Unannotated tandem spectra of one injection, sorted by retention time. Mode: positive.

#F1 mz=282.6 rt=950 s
**vs (above 60% of base peak)** 282.6
**m (5-25%)** 57.9, 89.1, 130.1, 133.2, 146.8, 146.8, 146.9, 173.5, 282.6

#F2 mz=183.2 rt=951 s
**vs (above 60% of base peak)** 119.1, 142.1
**s (25-60%)** 60.0, 101.1, 114.1, 173.5
**m (5-25%)** 155.1
**w (below 5%)** 91.0, 129.1, 173.6

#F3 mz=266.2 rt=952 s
**vs (above 60% of base peak)** 63.0, 130.1, 225.4
**s (25-60%)** 173.5
**m (5-25%)** 58.5, 60.8, 91.1, 100.2, 187.6, 210.4

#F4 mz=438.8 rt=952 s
**vs (above 60% of base peak)** 89.1, 133.2, 239.4, 240.4, 357.5
**m (5-25%)** 90.2, 134.2, 173.5, 177.3, 358.5

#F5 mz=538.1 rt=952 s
**vs (above 60% of base peak)** 282.6
**s (25-60%)** 281.6, 299.6, 538.1
**m (5-25%)** 283.6, 300.6

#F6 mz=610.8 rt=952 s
**vs (above 60% of base peak)** 355.4, 566.1
**s (25-60%)** 282.6, 285.3, 310.6, 356.4
**m (5-25%)** 239.3, 281.6, 299.4, 610.8

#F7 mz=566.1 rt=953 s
**vs (above 60% of base peak)** 282.6, 310.6, 566.1
**s (25-60%)** 281.6, 299.6, 309.6, 327.7
**m (5-25%)** 283.6, 311.6, 328.7

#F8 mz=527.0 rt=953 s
**vs (above 60% of base peak)** 89.1, 133.2, 327.5
**m (5-25%)** 134.2, 173.5, 177.3, 283.5, 328.5, 509.9, 527.0

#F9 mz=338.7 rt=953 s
**vs (above 60% of base peak)** 338.7
**s (25-60%)** 83.2, 173.5, 321.6
**m (5-25%)** 69.1, 71.2, 81.2, 95.2, 97.2, 303.6

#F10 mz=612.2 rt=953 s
**vs (above 60% of base peak)** 355.4, 357.4, 567.1
**s (25-60%)** 173.5, 282.6, 282.6, 283.6, 311.6, 356.4, 568.1

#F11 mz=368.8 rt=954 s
**vs (above 60% of base peak)** 368.8
**m (5-25%)** 173.5
**w (below 5%)** 89.1, 101.2, 118.8, 135.9, 154.1, 305.3, 324.6, 368.8

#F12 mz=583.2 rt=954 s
**vs (above 60% of base peak)** 282.6, 283.6, 539.1
**s (25-60%)** 281.6, 282.6, 299.6, 300.6, 371.6, 540.1
**m (5-25%)** 133.2

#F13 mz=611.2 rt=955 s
**vs (above 60% of base peak)** 282.6, 310.6, 355.4, 356.4, 566.1
**s (25-60%)** 281.6, 299.6, 309.6, 327.7, 567.1

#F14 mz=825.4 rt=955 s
**vs (above 60% of base peak)** 313.6, 325.6, 564.1
**s (25-60%)** 173.5, 314.6, 565.1
**m (5-25%)** 95.2, 326.6, 539.8, 825.3

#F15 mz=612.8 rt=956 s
**vs (above 60% of base peak)** 357.4
**s (25-60%)** 114.2, 173.5, 239.3, 287.3, 299.4, 355.4, 356.4, 612.8
**m (5-25%)** 241.3

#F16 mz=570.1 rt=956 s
**vs (above 60% of base peak)** 89.1, 133.2, 371.6
**s (25-60%)** 173.5, 282.6, 283.6, 539.1
**m (5-25%)** 177.3, 282.6, 300.6

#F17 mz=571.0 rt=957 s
**vs (above 60% of base peak)** 89.1, 133.2, 371.6
**s (25-60%)** 177.3, 571.0
**m (5-25%)** 130.2, 134.2, 173.5, 372.6, 540.1

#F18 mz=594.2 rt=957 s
**vs (above 60% of base peak)** 310.6
**s (25-60%)** 309.6, 327.7, 594.2
**m (5-25%)** 311.6, 328.7
**w (below 5%)** 173.5

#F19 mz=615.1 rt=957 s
**vs (above 60% of base peak)** 89.1, 133.2, 415.7
**s (25-60%)** 615.1
**m (5-25%)** 177.3, 217.1, 221.4, 227.2, 416.7, 574.1

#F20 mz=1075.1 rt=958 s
**vs (above 60% of base peak)** 282.6, 283.6, 539.1
**s (25-60%)** 173.5, 281.6, 282.6, 299.6, 300.6, 538.1, 540.1

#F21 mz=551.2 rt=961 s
**vs (above 60% of base peak)** 282.6, 295.6, 296.6, 313.6, 551.2
**m (5-25%)** 173.5, 173.5, 227.4, 268.5, 281.6

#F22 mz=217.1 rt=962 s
**vs (above 60% of base peak)** 217.3
**s (25-60%)** 81.0
**m (5-25%)** 91.1, 173.5, 173.5
**w (below 5%)** 108.1

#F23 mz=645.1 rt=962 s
**vs (above 60% of base peak)** 89.1, 133.2, 459.7
**s (25-60%)** 645.1
**m (5-25%)** 130.1, 130.2, 134.2, 177.3, 227.2, 266.2

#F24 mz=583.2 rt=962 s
**vs (above 60% of base peak)** 282.6, 538.1
**s (25-60%)** 281.6, 299.6, 539.1
**m (5-25%)** 283.6, 300.6

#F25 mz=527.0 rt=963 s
**vs (above 60% of base peak)** 89.1, 133.2, 327.5
**s (25-60%)** 177.3
**m (5-25%)** 134.2, 239.4, 283.5, 328.5, 509.9, 527.0

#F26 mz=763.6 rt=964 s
**vs (above 60% of base peak)** 173.5
**s (25-60%)** 227.2
**m (5-25%)** 101.2, 169.6, 173.5, 219.1, 403.1, 404.7, 406.4, 561.8

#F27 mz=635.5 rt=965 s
**vs (above 60% of base peak)** 227.2
**s (25-60%)** 91.1, 159.1, 173.5
**m (5-25%)** 295.2, 363.3, 431.3

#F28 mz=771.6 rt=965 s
**vs (above 60% of base peak)** 173.5, 227.2
**s (25-60%)** 159.1, 363.3, 431.3
**m (5-25%)** 91.1, 241.2, 295.2, 424.3, 755.5

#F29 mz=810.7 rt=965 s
**vs (above 60% of base peak)** 173.5
**s (25-60%)** 227.2, 266.2, 274.5
**m (5-25%)** 255.5, 295.8, 402.3, 563.6, 606.7, 745.3

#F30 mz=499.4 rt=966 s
**vs (above 60% of base peak)** 227.2
**s (25-60%)** 91.1, 159.1
**m (5-25%)** 295.2, 363.3
**w (below 5%)** 228.2

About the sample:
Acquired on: Orbitrap ID-X
Run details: method: Orbitrap ID-X, positive mode, MS2; run type: blank
Dataset: DOM Interlab-LCMS 2021 - lab13
Tags: DOM, Interlab study
